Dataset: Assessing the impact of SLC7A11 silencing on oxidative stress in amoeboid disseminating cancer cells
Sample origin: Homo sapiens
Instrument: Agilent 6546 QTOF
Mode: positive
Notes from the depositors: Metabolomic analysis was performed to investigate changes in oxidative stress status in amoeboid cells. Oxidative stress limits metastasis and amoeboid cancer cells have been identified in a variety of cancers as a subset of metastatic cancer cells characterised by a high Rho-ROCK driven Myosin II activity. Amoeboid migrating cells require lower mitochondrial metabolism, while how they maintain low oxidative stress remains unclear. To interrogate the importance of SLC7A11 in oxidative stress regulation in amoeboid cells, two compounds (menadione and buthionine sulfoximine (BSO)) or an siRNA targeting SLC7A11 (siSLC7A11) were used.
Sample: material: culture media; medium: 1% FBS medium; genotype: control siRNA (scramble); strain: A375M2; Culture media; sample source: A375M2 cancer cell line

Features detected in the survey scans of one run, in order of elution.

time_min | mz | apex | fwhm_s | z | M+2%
10.13 | 684.966 | 8.8e3 | 6 | - | -
10.13 | 690.982 | 8.3e3 | 6 | - | -
10.13 | 731.278 | 8.3e3 | 4 | - | -
10.13 | 730.291 | 7.8e3 | 4 | - | -
10.13 | 793.141 | 7.6e3 | 4 | - | -
10.13 | 591.889 | 7.5e3 | 8 | 3 | -
10.13 | 144.092 | 7.3e3 | 5 | - | -
10.13 | 193.132 | 7.2e3 | 6 | - | -
10.13 | 521.037 | 7.0e3 | 5 | - | -
10.13 | 774.255 | 6.9e3 | 4 | - | -
10.13 | 901.332 | 6.8e3 | 6 | 2 | -
10.13 | 211.440 | 6.8e3 | 8 | - | -
10.13 | 752.271 | 6.6e3 | 4 | - | -
10.13 | 110.095 | 5.9e3 | 6 | - | -
10.13 | 425.052 | 5.8e3 | 4 | - | -
10.13 | 211.475 | 5.6e3 | 6 | - | -
10.13 | 124.074 | 5.3e3 | 15 | - | -
10.13 | 712.963 | 5.2e3 | 6 | - | -
10.15 | 141.065 | 1.6e4 | 7 | - | -
10.15 | 281.079 | 8.0e3 | 7 | - | -
10.15 | 422.101 | 5.3e3 | 9 | - | -
10.16 | 190.178 | 1.5e4 | 5 | - | -
10.16 | 825.824 | 7.7e3 | 6 | 2 | -
10.16 | 251.101 | 7.2e3 | 8 | - | -
10.16 | 142.158 | 6.2e3 | 4 | - | -
10.18 | 613.074 | 3.0e4 | 9 | 1 | 18
10.18 | 814.830 | 2.0e4 | 6 | 2 | -
10.18 | 274.105 | 1.9e4 | 5 | - | -
10.18 | 803.840 | 1.5e4 | 6 | 2 | -
10.18 | 490.171 | 1.5e4 | 6 | 1 | -
10.18 | 513.104 | 1.4e4 | 11 | - | -
10.18 | 336.120 | 8.3e3 | 16 | - | -
10.18 | 822.811 | 7.9e3 | 6 | 2 | -
10.18 | 337.050 | 7.3e3 | 15 | - | -
10.18 | 817.031 | 6.2e3 | 11 | - | -
10.18 | 438.064 | 6.2e3 | 7 | - | -
10.18 | 1149.240 | 5.4e3 | 6 | 1 | -
10.18 | 143.062 | 5.3e3 | 6 | - | -
10.20 | 151.982 | 3.3e4 | 6 | - | -
10.20 | 220.041 | 3.1e4 | 7 | 1 | -
10.20 | 789.034 | 3.1e4 | 9 | 1 | 24
10.20 | 427.092 | 2.8e4 | 5 | 1 | -
10.20 | 177.031 | 2.8e4 | 6 | - | -
10.20 | 176.069 | 2.8e4 | 6 | 1 | -
10.20 | 189.068 | 2.1e4 | 6 | - | -
10.20 | 295.072 | 2.1e4 | 7 | - | -
10.20 | 116.069 | 1.7e4 | 7 | - | -
10.20 | 783.169 | 1.6e4 | 5 | 1 | 22
10.20 | 619.088 | 1.6e4 | 10 | 1 | 23
10.20 | 602.154 | 1.5e4 | 6 | 1 | -
10.20 | 454.038 | 1.2e4 | 8 | - | -
10.20 | 185.069 | 1.2e4 | 6 | - | -
10.20 | 811.014 | 1.2e4 | 9 | 1 | -
10.20 | 795.050 | 1.1e4 | 10 | - | -
10.20 | 243.025 | 1.1e4 | 8 | - | -
10.20 | 773.062 | 1.0e4 | 10 | - | -
10.20 | 142.031 | 1.0e4 | 7 | - | -
10.20 | 179.047 | 9.9e3 | 7 | - | -
10.20 | 200.036 | 9.5e3 | 7 | - | -
10.20 | 177.997 | 8.5e3 | 5 | - | -
10.20 | 533.214 | 6.6e3 | 10 | - | -
10.20 | 195.024 | 6.6e3 | 6 | - | -
10.20 | 194.077 | 6.6e3 | 4 | - | -
10.20 | 473.112 | 6.1e3 | 6 | - | -
10.20 | 103.053 | 6.0e3 | 9 | - | -
10.20 | 406.277 | 5.9e3 | 4 | - | -
10.20 | 352.061 | 5.7e3 | 5 | - | -
10.20 | 307.109 | 5.5e3 | 4 | - | -
10.20 | 317.094 | 5.4e3 | 4 | - | -
10.20 | 635.053 | 5.2e3 | 6 | - | -
10.21 | 202.030 | 1.9e4 | 7 | - | -
10.21 | 180.061 | 1.6e4 | 6 | - | -
10.21 | 120.080 | 1.6e4 | 9 | - | -
10.21 | 210.108 | 1.1e4 | 10 | - | -
10.21 | 964.993 | 8.8e3 | 10 | 1 | -
10.21 | 289.098 | 8.8e3 | 7 | - | -
10.21 | 457.082 | 8.7e3 | 11 | - | -
10.21 | 986.975 | 7.5e3 | 12 | 1 | -
10.21 | 826.981 | 6.9e3 | 8 | - | -
10.21 | 175.085 | 6.8e3 | 5 | - | -
10.21 | 381.097 | 6.4e3 | 5 | - | -
10.21 | 257.057 | 5.7e3 | 6 | - | -
10.21 | 395.212 | 5.3e3 | 6 | - | -
10.21 | 311.065 | 5.3e3 | 9 | - | -
10.21 | 440.057 | 5.2e3 | 6 | - | -
10.23 | 162.090 | 1.6e4 | 5 | - | -
10.23 | 583.288 | 8.7e3 | 5 | - | -
10.23 | 608.379 | 6.9e3 | 4 | - | -
10.23 | 289.159 | 6.5e3 | 4 | - | -
10.23 | 394.009 | 5.8e3 | 4 | - | -
10.23 | 238.051 | 5.8e3 | 5 | - | -
10.23 | 949.025 | 5.6e3 | 10 | - | -
10.26 | 170.107 | 1.3e4 | 7 | - | -
10.26 | 869.210 | 1.0e4 | 6 | 1 | -
10.26 | 372.150 | 7.0e3 | 5 | - | -
10.28 | 141.101 | 3.4e4 | 6 | - | -
10.28 | 727.197 | 3.1e4 | 5 | 1 | -
10.28 | 557.248 | 2.4e4 | 5 | - | -
10.28 | 579.232 | 2.2e4 | 5 | - | -
10.28 | 535.259 | 2.1e4 | 5 | 1 | -
